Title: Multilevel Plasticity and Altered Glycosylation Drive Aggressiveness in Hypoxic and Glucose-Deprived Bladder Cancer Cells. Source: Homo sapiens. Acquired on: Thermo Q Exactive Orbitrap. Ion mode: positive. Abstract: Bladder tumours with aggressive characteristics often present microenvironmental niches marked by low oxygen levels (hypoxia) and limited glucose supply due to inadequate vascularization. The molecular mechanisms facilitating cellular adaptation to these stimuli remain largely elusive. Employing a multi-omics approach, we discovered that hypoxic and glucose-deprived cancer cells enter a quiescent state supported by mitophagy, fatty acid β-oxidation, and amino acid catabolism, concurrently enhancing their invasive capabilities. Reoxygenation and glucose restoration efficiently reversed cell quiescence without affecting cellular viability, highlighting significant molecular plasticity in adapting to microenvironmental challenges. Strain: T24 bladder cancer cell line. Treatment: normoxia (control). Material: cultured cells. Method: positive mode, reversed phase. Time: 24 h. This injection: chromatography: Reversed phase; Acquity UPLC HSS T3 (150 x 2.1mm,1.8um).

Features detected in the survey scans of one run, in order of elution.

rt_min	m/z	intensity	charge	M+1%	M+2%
16.11	120.0202	8.3e4	-	-	-
16.11	80.0253	6.7e4	-	-	-
16.11	195.9489	6.1e4	-	-	-
16.13	257.0707	9.2e4	-	-	-
16.13	208.4197	8.5e4	-	-	-
16.15	202.0119	8.7e4	-	-	-
16.15	171.9693	6.9e4	-	-	-
16.17	102.0409	5.5e4	-	-	-
16.19	113.9600	1.8e5	-	-	-
16.19	136.0164	1.5e5	-	-	-
16.19	131.0060	1.5e5	-	-	-
16.19	130.9617	1.4e5	-	-	-
16.19	131.0115	5.7e4	-	-	-
16.21	141.9645	1.3e5	-	-	-
16.21	130.9616	1.3e5	-	-	-
16.21	130.9772	1.1e5	-	-	-
16.21	132.9647	7.8e4	-	-	-
16.21	512.4756	7.0e4	-	-	-
16.21	204.0080	6.8e4	-	-	-
16.21	128.9558	5.8e4	-	-	-
16.23	130.9265	1.5e5	-	-	-
16.23	120.0281	8.1e4	-	-	-
16.23	106.0084	6.5e4	-	-	-
16.23	107.0706	6.3e4	-	-	-
16.26	130.9707	1.2e5	-	-	-
16.26	143.1257	6.4e4	-	-	-
16.26	123.0553	5.7e4	-	-	-
16.26	132.9776	5.2e4	-	-	-
16.28	119.0399	6.7e4	-	-	-
16.30	135.9792	1.7e5	-	-	-
16.30	141.9134	9.3e4	-	-	-
16.30	113.9571	8.5e4	-	-	-
16.30	141.9524	8.1e4	-	-	-
16.30	207.9853	6.2e4	-	-	-
16.32	111.0237	6.1e4	-	-	-
16.32	130.9563	5.9e4	-	-	-
16.32	132.9027	5.3e4	-	-	-
16.34	136.0646	1.5e5	-	-	-
16.34	113.9766	9.5e4	-	-	-
16.34	234.9471	8.0e4	-	-	-
16.34	193.0876	7.0e4	-	-	-
16.36	141.9645	1.4e5	-	-	-
16.36	210.9327	8.9e4	-	-	-
16.36	106.9431	7.3e4	-	-	-
16.38	136.0047	1.1e5	-	-	-
16.38	130.9502	8.4e4	-	-	-
16.41	176.0318	5.8e4	-	-	-
16.43	130.9732	7.6e4	-	-	-
16.43	98.5157	7.3e4	-	-	-
16.45	131.0114	5.5e4	-	-	-
16.45	290.9125	4.6e4	-	-	-
16.47	164.1150	5.8e4	-	-	-
16.47	84.0120	5.7e4	-	-	-
16.49	294.8629	6.0e4	-	-	-
16.49	106.0084	5.6e4	-	-	-
16.49	133.0080	5.1e4	-	-	-
16.51	121.0077	7.4e4	-	-	-
16.51	171.1018	6.7e4	-	-	-
16.51	128.9559	6.2e4	-	-	-
16.51	219.1127	5.6e4	-	-	-
16.51	119.0495	5.5e4	-	-	-
16.54	160.9721	8.3e4	-	-	-
16.54	88.1127	6.7e4	-	-	-
16.54	292.0602	6.2e4	-	-	-
16.54	247.9036	5.1e4	-	-	-
16.56	99.0142	2.7e5	-	-	-
16.56	160.9695	5.8e4	-	-	-
16.58	88.0238	7.0e4	-	-	-
16.58	74.0689	6.6e4	-	-	-
16.60	98.5157	6.6e4	-	-	-
16.60	139.0203	6.3e4	-	-	-
16.60	105.0340	5.6e4	-	-	-
16.62	113.9768	1.2e5	-	-	-
16.62	136.0383	1.1e5	-	-	-
16.62	130.9821	8.6e4	-	-	-
16.62	97.1018	5.2e4	-	-	-
16.62	117.1026	4.3e4	-	-	-
16.64	136.0635	1.5e5	-	-	-
16.64	109.0111	6.3e4	-	-	-
16.64	142.0348	5.1e4	-	-	-
16.64	143.1432	5.1e4	-	-	-
16.64	247.2057	4.8e4	-	-	-
16.67	178.9459	7.9e4	-	-	-
16.67	120.0283	6.8e4	-	-	-
16.67	131.9637	5.1e4	-	-	-
16.67	204.0081	5.1e4	-	-	-
16.69	141.9645	1.4e5	-	-	-
16.69	97.0290	6.0e4	-	-	-
16.69	126.9723	5.5e4	-	-	-
16.69	137.9644	5.2e4	-	-	-
16.71	113.9705	8.5e4	-	-	-
16.71	80.0253	7.2e4	-	-	-
16.71	281.1650	6.4e4	-	-	-
16.71	127.0215	6.3e4	-	-	-
16.71	98.5157	5.8e4	-	-	-
16.71	318.9433	4.9e4	-	-	-
16.73	183.1380	6.1e4	-	-	-
16.73	131.0115	5.1e4	-	-	-
16.73	237.9350	4.8e4	-	-	-
16.75	203.0589	6.8e4	-	-	-
16.75	132.9027	6.1e4	-	-	-
16.75	102.0223	5.2e4	-	-	-
16.77	141.9525	8.3e4	-	-	-
16.77	115.5389	6.8e4	-	-	-
16.82	136.0646	1.5e5	-	-	-
16.82	264.8727	6.1e4	-	-	-
16.82	512.4752	5.6e4	-	-	-
16.84	207.9853	6.8e4	-	-	-
16.84	128.9560	5.0e4	-	-	-
16.86	141.9644	1.6e5	-	-	-
16.86	113.9971	1.4e5	-	-	-
16.86	120.0282	7.0e4	-	-	-
16.86	136.0305	5.9e4	-	-	-
16.86	98.5156	5.9e4	-	-	-
16.86	130.9330	4.7e4	-	-	-
16.90	104.0428	5.9e4	-	-	-
16.90	109.0110	5.6e4	-	-	-
16.93	136.0161	1.6e5	-	-	-
16.93	113.9600	1.3e5	-	-	-
16.93	136.0287	6.9e4	-	-	-
16.93	162.0549	5.9e4	-	-	-
16.93	294.8627	5.9e4	-	-	-
16.93	219.0314	5.6e4	-	-	-
16.95	136.0172	1.6e5	-	-	-
16.95	160.9715	8.5e4	-	-	-
16.95	164.1150	6.3e4	-	-	-
16.95	101.9503	6.1e4	-	-	-
16.95	132.0807	5.7e4	-	-	-
16.95	139.0203	5.5e4	-	-	-
16.95	84.0120	5.2e4	-	-	-
16.97	123.0553	7.8e4	-	-	-
16.97	151.9497	6.8e4	-	-	-
16.97	136.0835	5.7e4	-	-	-
16.97	247.9036	5.7e4	-	-	-
16.99	218.0235	5.2e4	-	-	-
17.01	113.9601	1.4e5	-	-	-
17.01	113.9705	8.1e4	-	-	-
17.01	100.0843	6.6e4	-	-	-
17.01	265.9806	6.0e4	-	-	-
17.03	120.0283	6.0e4	-	-	-
17.03	111.0237	5.9e4	-	-	-
17.03	214.0895	4.6e4	-	-	-
17.05	137.9643	5.1e4	-	-	-
17.10	136.0307	5.3e4	-	-	-
17.10	149.0295	5.0e4	-	-	-
17.10	249.9385	4.5e4	-	-	-
17.12	141.9645	1.6e5	-	-	-
17.12	109.0110	5.2e4	-	-	-
17.12	195.1379	4.9e4	-	-	-
17.14	136.0381	7.1e4	-	-	-
17.14	179.1179	7.1e4	-	-	-
17.14	113.9765	7.0e4	-	-	-
17.14	128.9998	5.8e4	-	-	-
17.14	250.9905	5.3e4	-	-	-
17.16	141.9527	1.0e5	-	-	-
17.16	183.1379	5.2e4	-	-	-
17.19	107.0707	7.0e4	-	-	-
17.19	106.0084	5.6e4	-	-	-
17.19	132.9758	5.6e4	-	-	-
17.19	182.9619	4.6e4	-	-	-
17.21	139.0203	7.4e4	-	-	-
17.21	176.0318	6.9e4	-	-	-
17.21	294.8625	6.2e4	-	-	-
17.23	122.0281	6.0e4	-	-	-
17.23	239.9663	5.5e4	-	-	-
17.25	132.0807	6.0e4	-	-	-
17.25	182.9918	5.4e4	-	-	-
17.27	113.9324	1.3e5	-	-	-
17.27	149.0448	5.3e4	-	-	-
17.29	99.0142	3.1e5	-	-	-
17.32	199.0128	6.2e4	-	-	-
17.32	98.5154	4.9e4	-	-	-
17.34	113.9601	1.4e5	-	-	-
17.34	141.9531	9.2e4	-	-	-
17.34	160.9723	8.7e4	-	-	-
17.36	120.0276	1.3e5	-	-	-
17.36	130.9264	9.0e4	-	-	-
17.36	234.9471	6.4e4	-	-	-
17.36	137.9644	4.7e4	-	-	-
17.38	143.1431	6.2e4	-	-	-
17.38	265.9661	5.8e4	-	-	-
17.38	144.9662	4.7e4	-	-	-
17.40	258.8966	6.9e4	-	-	-
17.40	175.1116	5.6e4	-	-	-
17.40	202.0118	5.4e4	-	-	-
17.42	111.0395	7.7e4	-	-	-
17.42	98.5157	6.8e4	-	-	-
17.42	179.1431	5.6e4	-	-	-
17.42	273.8933	5.5e4	-	-	-
17.45	127.0215	5.6e4	-	-	-
17.45	80.0253	5.1e4	-	-	-
17.47	241.0682	7.2e4	-	-	-
17.47	120.0283	7.1e4	-	-	-
17.49	150.0914	6.4e4	-	-	-
17.49	115.5388	6.0e4	-	-	-
17.49	128.9999	5.7e4	-	-	-
17.49	86.5062	5.6e4	-	-	-
17.49	528.4985	5.5e4	-	-	-
17.49	106.0084	4.8e4	-	-	-
17.51	512.4756	6.5e4	-	-	-
17.53	98.5156	6.4e4	-	-	-
17.53	219.1127	5.9e4	-	-	-
17.53	162.0549	5.6e4	-	-	-
17.55	141.9644	1.5e5	-	-	-
17.55	84.0120	6.0e4	-	-	-
17.55	237.1161	5.4e4	-	-	-
17.58	120.0282	7.2e4	-	-	-
17.58	126.9723	4.4e4	-	-	-
17.62	83.0610	5.9e4	-	-	-
17.62	179.1179	4.6e4	-	-	-
17.66	122.0281	6.6e4	-	-	-
17.66	327.9182	5.6e4	-	-	-
17.70	113.9973	1.4e5	-	-	-
17.70	136.0047	9.5e4	-	-	-
17.70	170.0965	6.0e4	-	-	-
17.70	121.0077	4.5e4	-	-	-
17.73	219.0314	5.9e4	-	-	-
17.75	130.9694	2.1e5	-	-	-
17.75	120.0272	1.4e5	-	-	-
17.77	99.0142	3.1e5	-	-	-
17.79	98.5157	8.4e4	-	-	-
17.79	292.0602	5.2e4	-	-	-
17.81	210.9328	6.0e4	-	-	-
17.83	172.1120	4.5e4	-	-	-
